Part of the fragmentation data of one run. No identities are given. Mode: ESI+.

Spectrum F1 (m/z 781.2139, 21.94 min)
781.2134 Th, 1000; 357.0823 Th, 13; 356.0852 Th, 12

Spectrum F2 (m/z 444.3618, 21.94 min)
444.3617 Th, 1000; 138.0981 Th, 73; 110.1021 Th, 44; 442.3767 Th, 18

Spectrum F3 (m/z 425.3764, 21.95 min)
425.3761 Th, 1000; 423.3605 Th, 187

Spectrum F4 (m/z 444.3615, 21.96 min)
444.3613 Th, 1000; 138.0979 Th, 116; 110.1019 Th, 39; 168.1455 Th, 15; 139.1013 Th, 8; 442.3743 Th, 8; 112.0813 Th, 7

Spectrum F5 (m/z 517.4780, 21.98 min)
463.2986 Th, 1000; 517.4770 Th, 924; 515.4614 Th, 309; 464.3024 Th, 175; 459.4339 Th, 111; 165.0988 Th, 80; 419.3089 Th, 53; 515.4277 Th, 43; 293.1383 Th, 40

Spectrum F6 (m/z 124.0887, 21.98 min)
122.1023 Th, 1000; 83.0644 Th, 162; 62.9322 Th, 113; 106.0701 Th, 113; 64.9306 Th, 109; 107.0771 Th, 76; 82.0687 Th, 67; 77.0427 Th, 63

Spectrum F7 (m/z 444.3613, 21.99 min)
444.3616 Th, 1000; 138.0980 Th, 117; 168.1459 Th, 58; 110.1017 Th, 40; 69.0740 Th, 15; 112.0813 Th, 10

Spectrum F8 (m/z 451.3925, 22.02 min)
195.1444 Th, 1000; 451.3928 Th, 197; 196.1478 Th, 112

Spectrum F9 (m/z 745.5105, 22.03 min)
745.5104 Th, 1000; 489.2627 Th, 50; 91.0591 Th, 21; 97.0333 Th, 21; 497.3264 Th, 20; 490.2675 Th, 17

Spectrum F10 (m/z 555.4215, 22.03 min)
555.4219 Th, 1000; 553.4655 Th, 49

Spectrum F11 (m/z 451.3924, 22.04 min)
195.1443 Th, 1000; 451.3923 Th, 345; 196.1478 Th, 107

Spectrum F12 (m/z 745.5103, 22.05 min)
745.5101 Th, 1000; 489.2638 Th, 56; 91.0594 Th, 20; 73.0322 Th, 20; 497.3279 Th, 18; 97.0329 Th, 15; 490.2670 Th, 12

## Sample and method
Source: Pseudo-nitzschia multistriata
Instrument: Bruker Daltonics maXis series
Material: cell pellet endo-metabolites
Medium: artificial sea water
Study: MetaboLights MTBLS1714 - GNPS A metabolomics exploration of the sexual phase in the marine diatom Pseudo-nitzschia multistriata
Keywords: GNPS Metabolomics MetaboLights
